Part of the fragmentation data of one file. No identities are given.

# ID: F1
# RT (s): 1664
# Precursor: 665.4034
665.4039(999)
END

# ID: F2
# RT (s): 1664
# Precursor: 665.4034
313.1900(999)
434.2886(197)
158.0875(195)
293.1975(185)
315.1872(182)
249.1316(170)
155.0775(164)
294.1969(157)
125.1198(146)
335.1701(139)
379.2297(127)
172.0849(123)
365.2173(121)
147.0597(118)
333.1932(107)
202.0816(103)
139.0837(90)
314.1901(87)
500.3166(81)
420.2160(79)
504.3450(75)
182.0933(72)
277.1627(71)
319.1411(68)
405.1719(67)
121.0870(67)
338.1693(67)
517.2364(67)
193.1117(65)
124.1166(62)
299.1147(62)
272.1437(62)
340.1922(61)
214.0683(58)
279.2024(58)
380.2458(57)
END

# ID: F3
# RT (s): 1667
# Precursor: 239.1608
239.1611(999)
END

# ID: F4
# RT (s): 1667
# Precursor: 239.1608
102.1278(999)
198.9433(567)
194.0949(382)
121.0943(301)
100.1093(278)
111.0260(199)
123.0787(144)
121.9645(114)
134.9187(101)
END

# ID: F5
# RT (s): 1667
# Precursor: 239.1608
102.1268(999)
111.0787(278)
126.9393(152)
224.7991(76)
END

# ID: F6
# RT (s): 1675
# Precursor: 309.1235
309.1224(999)
END

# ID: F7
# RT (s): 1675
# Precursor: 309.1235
167.0600(999)
249.1032(451)
206.0853(219)
250.1050(118)
279.1776(113)
234.0726(99)
277.0937(89)
182.0000(71)
235.0801(70)
140.0502(69)
168.0508(62)
207.0844(57)
221.9752(44)
END

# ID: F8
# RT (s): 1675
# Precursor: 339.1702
339.1691(999)
335.1743(81)
337.1642(32)
END

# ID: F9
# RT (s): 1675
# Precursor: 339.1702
144.0796(999)
117.0664(287)
130.0626(279)
172.0934(201)
171.0877(180)
154.0560(149)
248.1241(128)
251.1543(114)
252.1444(102)
164.0677(100)
234.1035(86)
280.1565(76)
219.1014(72)
146.0570(70)
339.1654(69)
272.1049(65)
274.0937(63)
307.1309(62)
169.0664(61)
220.0975(56)
222.1125(51)
245.1209(49)
143.0652(43)
289.1273(43)
END

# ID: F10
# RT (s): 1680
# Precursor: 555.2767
555.2759(999)
END

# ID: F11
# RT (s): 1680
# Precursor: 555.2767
529.1969(999)
186.0975(965)
107.0634(899)
223.1167(466)
491.2454(466)
151.1326(452)
336.1415(405)
123.0748(306)
335.0918(301)
121.0719(283)
301.0986(246)
182.0884(213)
542.1450(202)
167.0553(182)
385.3272(168)
107.0908(167)
233.7411(166)
423.2410(129)
530.1745(126)
291.3523(119)
338.1712(119)
502.1899(99)
323.1676(95)
549.6093(95)
515.1760(91)
291.1755(82)
421.1753(81)
472.1616(79)
END

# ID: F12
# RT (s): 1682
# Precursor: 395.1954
395.1958(999)
END

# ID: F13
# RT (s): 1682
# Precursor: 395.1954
281.1284(999)
395.1955(881)
307.1376(711)
279.1083(645)
248.1275(457)
308.1397(369)
275.1151(357)
122.0987(322)
237.1427(320)
167.0708(313)
303.1469(310)
247.1251(280)
250.1382(279)
204.0642(270)
276.1349(253)
337.1692(246)
183.0981(238)
283.1294(209)
235.1237(201)
238.1397(194)
244.1302(179)
193.0232(177)
101.0572(174)
214.0871(164)
304.1361(161)
247.0758(161)
153.0658(160)
303.1074(155)
202.0810(154)
205.0941(147)
194.1198(147)
292.1128(145)
335.1711(143)
240.0987(139)
172.0771(135)
363.1658(131)
END

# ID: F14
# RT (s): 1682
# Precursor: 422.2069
422.2072(999)
421.2086(5)
END

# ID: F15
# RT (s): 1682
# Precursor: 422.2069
422.2047(999)
135.0896(436)
194.0789(355)
182.0908(273)
147.1045(267)
181.0818(266)
207.0842(254)
367.1688(243)
222.1077(230)
203.0854(227)
390.1816(209)
119.0677(207)
204.0751(205)
317.1190(194)
214.0963(173)
295.1183(173)
309.1154(161)
394.1660(154)
334.1508(153)
299.1384(152)
257.1120(146)
323.1724(141)
305.1434(139)
245.1329(137)
307.1483(136)
362.1729(136)
180.0816(134)
330.1527(127)
145.0718(124)
101.0564(112)
364.1661(111)
268.1167(105)
166.0648(105)
277.1397(99)
359.1562(99)
276.1527(99)
END

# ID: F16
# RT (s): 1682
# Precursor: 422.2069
422.2048(999)
363.1760(264)
150.0919(204)
173.1117(163)
236.1266(144)
121.0827(139)
335.1462(135)
279.1136(117)
183.0564(112)
302.0778(110)
231.1030(101)
364.1691(100)
161.1117(92)
309.1556(92)
184.0776(83)
110.0894(77)
222.1110(71)
280.1178(69)
291.1490(69)
321.1554(65)
300.1579(63)
310.1594(59)
261.1412(48)
232.0956(46)
364.2593(45)
323.1728(40)
315.1116(29)
394.1645(25)
221.1087(25)
END

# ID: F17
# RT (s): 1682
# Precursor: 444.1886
444.1885(999)
END

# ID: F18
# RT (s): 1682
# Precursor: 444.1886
281.1242(999)
395.1921(599)
309.1566(258)
323.1733(154)
396.2021(133)
122.0928(127)
279.1138(121)
233.1281(105)
219.0896(104)
121.1059(91)
250.1403(73)
221.1115(72)
211.1464(69)
235.1180(68)
206.1233(67)
397.1909(66)
310.1674(61)
307.1345(60)
182.0780(57)
335.1680(48)
120.0835(46)
336.2175(43)
282.1357(42)
END

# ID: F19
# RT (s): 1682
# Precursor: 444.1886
395.1986(999)
281.1293(560)
309.1566(494)
308.1519(388)
342.0194(254)
247.1142(197)
287.1010(170)
207.0826(114)
374.1033(109)
367.1653(97)
144.0789(95)
220.0959(92)
136.1071(89)
311.0836(72)
370.1580(69)
335.1402(62)
363.1655(60)
396.1958(54)
261.0957(53)
395.3091(51)
230.1200(46)
118.0690(46)
369.1883(44)
END

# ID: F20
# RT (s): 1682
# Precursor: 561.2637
561.2637(999)
560.2602(39)
END

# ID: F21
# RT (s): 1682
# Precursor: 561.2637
531.2135(999)
561.2662(750)
532.2201(697)
533.2232(266)
445.1445(118)
388.1382(80)
546.2521(79)
514.1231(76)
307.1735(76)
531.4492(72)
385.1137(72)
473.1740(69)
402.1834(63)
344.1221(59)
145.0834(57)
503.1729(55)
515.2035(55)
502.1723(50)
END

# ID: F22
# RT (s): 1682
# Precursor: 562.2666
532.2117(999)
181.0432(616)
372.1098(593)
515.1802(540)
533.2264(494)
489.1863(448)
249.1433(418)
518.1950(387)
376.1682(331)
530.2696(324)
243.0759(320)
260.1252(316)
534.3082(277)
547.2087(225)
543.6297(218)
534.1275(215)
270.1044(207)
490.2088(204)
351.1859(200)
298.0121(197)
274.0200(189)
519.2252(187)
516.1629(183)
309.1573(180)
516.5168(177)
531.2339(161)
438.1875(158)
434.2085(155)
281.1174(135)
252.1594(130)
106.0702(106)
461.2215(105)
490.3577(103)
533.6514(92)
532.6656(87)
387.1690(77)
END

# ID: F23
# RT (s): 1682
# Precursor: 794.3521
794.3516(999)
END

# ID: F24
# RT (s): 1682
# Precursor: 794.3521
144.0459(999)
279.1173(914)
289.1125(792)
194.0925(719)
351.0056(702)
365.1781(603)
530.2264(590)
375.1491(529)
766.3434(511)
325.1924(502)
407.1886(470)
548.2817(467)
323.1608(427)
580.3441(426)
198.0930(407)
280.1132(407)
319.1786(382)
627.3591(365)
281.1171(337)
691.6746(324)
187.1454(295)
261.1111(267)
169.0770(240)
472.2709(235)
530.2979(226)
352.1490(225)
661.2973(224)
159.1152(210)
298.6760(210)
161.1342(189)
424.2410(183)
311.2024(169)
752.6539(158)
432.2431(146)
281.1539(144)
463.1895(144)
END

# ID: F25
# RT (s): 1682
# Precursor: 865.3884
865.3885(999)
END

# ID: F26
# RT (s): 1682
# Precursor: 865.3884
395.1934(999)
396.2015(280)
394.1402(107)
185.1055(98)
274.1230(67)
120.0785(64)
363.1541(62)
580.2929(57)
488.1787(56)
421.1369(56)
182.0856(55)
364.2057(54)
469.2852(50)
363.2061(49)
397.1887(43)
453.2153(41)
END

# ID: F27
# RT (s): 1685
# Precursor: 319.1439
319.1431(999)
END

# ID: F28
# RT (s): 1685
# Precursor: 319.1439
170.0953(999)
108.0445(675)
106.0648(440)
250.1047(396)
131.0667(388)
249.1015(385)
171.0969(384)
208.0819(294)
128.0591(242)
253.1378(228)
155.0868(212)
257.8664(211)
223.1182(177)
178.0610(175)
265.0832(173)
147.0479(165)
148.9982(162)
218.0938(145)
123.0802(140)
260.1158(139)
157.0854(121)
251.1152(106)
217.0899(101)
204.0787(80)
143.0853(79)
274.7197(67)
237.9436(62)
251.1588(57)
108.1442(57)
263.7608(56)
END

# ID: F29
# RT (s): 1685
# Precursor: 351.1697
351.1695(999)
END

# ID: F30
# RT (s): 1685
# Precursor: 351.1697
170.0947(999)
249.1033(520)
223.1126(299)
172.0722(260)
107.0497(258)
168.0784(194)
200.1102(150)
211.1231(145)
171.0984(141)
169.0797(137)
145.0821(129)
222.0811(128)
157.0840(128)
144.0787(116)
167.0699(109)
197.1075(108)
251.1099(89)
196.1147(88)
109.0941(85)
280.1146(85)
194.1005(79)
319.1440(77)
181.0733(76)
286.0898(76)
143.0845(68)
129.0757(67)
182.0995(59)
115.0551(53)
128.0459(53)
118.0681(50)
220.0930(48)
246.1105(48)
END

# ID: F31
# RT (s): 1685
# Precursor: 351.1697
170.0927(999)
249.1057(698)
319.1382(604)
155.0712(448)
211.1228(275)
251.1178(266)
162.0834(242)
168.0931(235)
143.0761(224)
167.0660(222)
144.0779(221)
206.0806(184)
239.1395(145)
194.0965(135)
200.1004(128)
171.0948(124)
154.9584(120)
219.0820(111)
130.0750(90)
247.0815(88)
204.0757(83)
218.0806(80)
302.1061(78)
323.3408(75)
240.1431(70)
265.1618(49)
169.0858(44)
222.0091(43)
END

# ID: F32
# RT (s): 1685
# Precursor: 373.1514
373.1512(999)
END

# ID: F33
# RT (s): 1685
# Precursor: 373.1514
308.1680(999)
279.1149(993)
147.1102(490)
330.0870(418)
366.1181(329)
308.2078(300)
343.1046(277)
329.0840(221)
280.1160(202)
END

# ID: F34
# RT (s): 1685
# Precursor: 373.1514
359.1411(999)
279.1025(654)
281.1105(517)
280.1031(366)
158.0218(267)
END

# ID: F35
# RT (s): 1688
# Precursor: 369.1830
369.1807(999)
365.1863(418)
END

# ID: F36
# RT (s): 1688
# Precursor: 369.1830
279.1155(999)
322.9969(364)
167.0665(206)
195.0718(200)
144.0793(185)
262.0980(165)
232.1064(159)
207.1024(149)
194.9719(147)
136.0654(147)
249.1336(135)
329.0508(132)
282.1100(122)
251.1104(116)
301.1054(115)
291.1096(115)
220.0646(115)
247.1181(111)
329.0825(105)
209.1191(105)
203.0603(102)
222.0803(98)
170.0898(97)
158.0864(94)
296.1432(92)
186.0859(91)
150.0917(89)
168.0912(86)
297.1045(81)
277.1076(77)
179.9653(68)
265.1343(67)
140.0685(64)
212.1154(61)
220.1077(55)
236.1376(51)
END

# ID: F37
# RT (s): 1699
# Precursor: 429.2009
429.2002(999)
END

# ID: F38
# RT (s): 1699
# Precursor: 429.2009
282.1273(999)
194.0933(748)
107.0871(430)
253.0943(409)
263.1639(388)
134.0945(343)
167.0759(333)
352.8692(316)
208.0956(307)
237.1370(286)
237.9987(280)
283.1345(264)
307.1491(230)
397.1297(217)
429.1995(215)
416.1567(211)
381.1208(206)
277.1458(204)
195.0935(190)
135.1018(178)
369.1795(176)
223.2038(171)
213.0738(169)
251.1536(156)
238.1405(131)
133.0876(131)
311.1313(120)
254.0986(117)
370.4146(115)
167.8235(109)
293.1216(106)
276.7738(105)
279.1157(99)
341.0813(98)
224.1537(92)
290.1414(87)
END

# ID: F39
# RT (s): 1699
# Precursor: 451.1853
451.1848(999)
END

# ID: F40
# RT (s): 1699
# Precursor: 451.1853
267.1858(999)
307.1422(634)
110.0562(612)
352.1194(489)
398.1900(452)
248.1012(452)
402.1826(419)
247.1038(381)
197.0891(378)
273.0911(359)
157.1017(321)
372.2099(319)
258.1211(299)
131.0772(285)
209.1005(279)
409.1550(262)
176.9903(225)
122.0789(219)
155.0840(208)
312.1346(207)
341.9533(172)
184.1144(170)
212.9432(170)
219.0915(150)
322.1299(150)
159.0618(140)
409.6806(138)
360.1803(135)
262.3174(125)
222.0701(110)
311.1719(110)
440.1107(110)
291.1853(100)
END
